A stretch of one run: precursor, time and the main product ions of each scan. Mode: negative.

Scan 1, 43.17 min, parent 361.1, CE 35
301.1 / 10.0
271.0 / 8.7
199.0 / 100.0
161.0 / 5.6
155.0 / 6.3

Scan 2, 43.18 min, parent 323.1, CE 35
305.1 / 38.4
293.2 / 9.0
279.2 / 5.4
277.1 / 17.6
275.1 / 6.8
263.1 / 4.3
235.0 / 7.8
233.0 / 82.7
221.1 / 23.1
203.1 / 14.3
179.0 / 12.7
161.0 / 100.0
143.0 / 25.4
130.9 / 7.2
125.0 / 5.1
118.9 / 6.2
113.0 / 29.5
100.9 / 24.1

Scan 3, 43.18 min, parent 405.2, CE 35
387.2 / 4.7
385.3 / 11.5
279.2 / 5.4
243.1 / 17.3
225.1 / 100.0
201.1 / 8.0

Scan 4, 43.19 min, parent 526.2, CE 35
508.4 / 29.5
507.2 / 9.9
466.2 / 18.5
465.4 / 12.2
436.2 / 14.9
435.2 / 8.5
406.4 / 16.6
405.3 / 7.7
364.2 / 60.5
363.1 / 43.8
346.2 / 30.1
345.2 / 15.0
304.2 / 7.9
303.2 / 17.0
243.1 / 5.3
225.1 / 5.7
202.2 / 34.3
201.1 / 100.0

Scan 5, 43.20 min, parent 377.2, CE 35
359.2 / 14.4
333.3 / 6.2
331.2 / 100.0
319.2 / 14.1
303.3 / 4.1
287.4 / 7.0
251.0 / 4.9
203.1 / 8.0
199.1 / 13.9
179.0 / 14.3
160.9 / 7.1
143.0 / 5.3

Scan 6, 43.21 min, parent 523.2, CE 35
505.3 / 83.6
463.3 / 26.2
433.1 / 25.7
403.3 / 14.6
361.2 / 95.4
343.1 / 40.4
301.2 / 18.4
271.2 / 7.6
199.0 / 100.0
179.0 / 4.0
155.2 / 8.1

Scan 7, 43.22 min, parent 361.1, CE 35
343.2 / 4.6
301.1 / 11.1
271.1 / 10.1
199.0 / 100.0
161.1 / 5.9
155.1 / 6.3

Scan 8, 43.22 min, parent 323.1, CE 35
305.2 / 40.8
293.1 / 6.4
279.2 / 5.9
277.1 / 20.7
275.2 / 6.8
263.1 / 5.3
235.1 / 9.6
233.0 / 79.3
221.1 / 18.3
215.0 / 5.5
203.1 / 13.9
179.0 / 20.4
161.0 / 100.0
142.9 / 25.4
131.0 / 7.2
125.0 / 6.2
113.0 / 31.0
101.0 / 25.9

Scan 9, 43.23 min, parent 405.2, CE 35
387.2 / 6.7
385.2 / 20.0
243.2 / 13.5
225.1 / 100.0
201.2 / 5.9

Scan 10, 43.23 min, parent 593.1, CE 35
473.2 / 5.5
448.2 / 4.3
447.1 / 15.0
430.2 / 25.1
429.2 / 54.9
327.1 / 10.4
286.2 / 13.5
285.1 / 72.0
284.0 / 100.0
257.1 / 7.6
256.1 / 7.5
255.0 / 24.8

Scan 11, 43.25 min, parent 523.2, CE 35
505.2 / 90.6
463.2 / 19.5
433.1 / 41.8
403.3 / 21.5
361.3 / 100.0
343.1 / 42.7
301.2 / 18.8
271.1 / 5.2
199.1 / 86.5
179.1 / 4.2
155.0 / 6.0

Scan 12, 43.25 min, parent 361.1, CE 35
301.1 / 11.7
271.1 / 12.5
241.1 / 5.0
199.1 / 100.0
160.9 / 6.5
155.2 / 6.9

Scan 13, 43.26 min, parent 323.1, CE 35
305.2 / 39.2
293.1 / 8.5
279.1 / 4.3
277.0 / 16.2
275.2 / 5.2
263.0 / 4.7
251.0 / 4.5
235.2 / 9.7
233.1 / 73.6
221.0 / 17.6
203.1 / 15.8
185.1 / 5.0
179.1 / 21.6
160.9 / 100.0
143.1 / 25.8
130.8 / 7.4
113.0 / 31.8
100.9 / 18.4

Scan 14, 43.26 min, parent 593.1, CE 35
473.1 / 6.9
447.1 / 14.3
430.2 / 17.7
429.2 / 59.6
327.2 / 9.0
286.1 / 8.1
285.1 / 56.0
284.0 / 100.0
257.1 / 5.6
256.1 / 4.9
255.1 / 20.0

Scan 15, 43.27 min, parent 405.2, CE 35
387.2 / 5.4
385.3 / 15.3
315.1 / 5.1
243.2 / 13.4
225.1 / 100.0
201.2 / 7.1

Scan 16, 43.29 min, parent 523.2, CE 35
505.3 / 71.8
493.2 / 5.8
463.2 / 15.8
433.1 / 24.7
403.4 / 17.8
361.2 / 100.0
343.1 / 29.2
301.1 / 18.4
271.1 / 5.5
241.2 / 5.1
199.1 / 84.0
155.0 / 7.2

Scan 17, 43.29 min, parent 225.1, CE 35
207.1 / 8.4
181.1 / 14.6
178.9 / 100.0
165.1 / 12.1
163.1 / 5.5
147.1 / 5.1

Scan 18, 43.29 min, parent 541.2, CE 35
523.2 / 100.0
518.7 / 30.1
505.2 / 95.5
503.2 / 38.5
497.0 / 31.7
495.4 / 45.5
481.4 / 24.6
479.1 / 32.8
445.1 / 64.8
435.2 / 20.2
397.1 / 21.3
387.3 / 59.0
379.3 / 37.1
361.3 / 38.3
343.0 / 45.9
273.2 / 20.2
225.1 / 20.8
201.2 / 95.6

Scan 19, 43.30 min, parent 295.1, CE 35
251.2 / 100.0
189.2 / 12.9

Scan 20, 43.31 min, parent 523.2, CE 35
506.3 / 100.0
505.6 / 29.0
464.3 / 27.0
463.4 / 18.9
434.2 / 42.8
433.0 / 12.2
404.4 / 6.3
362.3 / 74.4
361.3 / 40.0
344.2 / 31.0
343.2 / 18.8
342.4 / 6.3
302.0 / 9.6
301.3 / 13.5
272.0 / 7.3
270.7 / 6.7
200.1 / 55.0
199.1 / 66.3

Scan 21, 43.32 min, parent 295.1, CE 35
251.1 / 100.0
189.0 / 13.5

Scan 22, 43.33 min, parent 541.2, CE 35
523.4 / 93.3
521.5 / 18.9
505.3 / 61.5
503.3 / 26.7
497.5 / 14.9
468.8 / 14.9
451.4 / 9.5
445.5 / 43.3
421.3 / 13.6
411.4 / 18.6
387.7 / 17.0
379.3 / 34.5
343.3 / 80.6
317.3 / 15.7
268.9 / 17.3
237.2 / 39.6
201.2 / 100.0
191.1 / 8.7

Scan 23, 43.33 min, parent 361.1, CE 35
343.2 / 6.9
302.2 / 5.7
301.1 / 13.3
272.1 / 4.3
271.0 / 10.3
200.1 / 26.5
199.1 / 100.0
161.0 / 5.3
155.0 / 5.6

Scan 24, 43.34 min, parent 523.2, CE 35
506.1 / 100.0
502.1 / 5.5
478.8 / 4.1
464.3 / 12.9
434.4 / 21.6
433.8 / 10.7
404.2 / 14.9
362.2 / 54.7
361.1 / 41.1
344.0 / 33.2
302.1 / 9.6
301.1 / 4.7
200.1 / 37.4
199.1 / 49.8
179.0 / 7.3
156.1 / 6.3

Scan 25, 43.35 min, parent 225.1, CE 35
207.0 / 9.2
181.2 / 7.6
179.0 / 100.0
165.0 / 6.2

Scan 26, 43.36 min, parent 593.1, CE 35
473.2 / 7.8
447.1 / 13.0
429.2 / 65.0
327.2 / 7.0
285.1 / 38.3
284.0 / 100.0
257.2 / 4.1
255.0 / 24.7

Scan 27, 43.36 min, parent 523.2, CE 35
507.3 / 7.2
506.2 / 4.9
465.3 / 19.7
435.1 / 7.4
363.2 / 100.0
303.1 / 10.2
273.0 / 4.7
201.2 / 33.8

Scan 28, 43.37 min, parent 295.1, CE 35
251.2 / 100.0
189.2 / 13.9

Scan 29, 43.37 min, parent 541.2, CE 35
523.2 / 100.0
505.1 / 39.8
503.3 / 28.0
497.9 / 24.0
496.3 / 10.9
495.4 / 27.3
479.4 / 12.9
467.3 / 11.4
451.3 / 18.8
421.4 / 10.4
387.3 / 33.3
363.2 / 35.1
361.1 / 16.0
343.4 / 17.3
317.2 / 23.6
303.1 / 11.3
281.2 / 34.3
201.0 / 64.5

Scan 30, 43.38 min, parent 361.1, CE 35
343.2 / 6.6
302.1 / 6.2
301.1 / 17.5
271.0 / 12.0
241.1 / 7.3
200.1 / 20.8
199.1 / 100.0
161.0 / 5.6
155.1 / 6.1

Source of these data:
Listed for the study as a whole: food metagenome, blank sample
Mass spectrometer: LTQ-FT (Thermo Fisher Scientific)
Sample: food: Honey; organism: food metagenome
Project: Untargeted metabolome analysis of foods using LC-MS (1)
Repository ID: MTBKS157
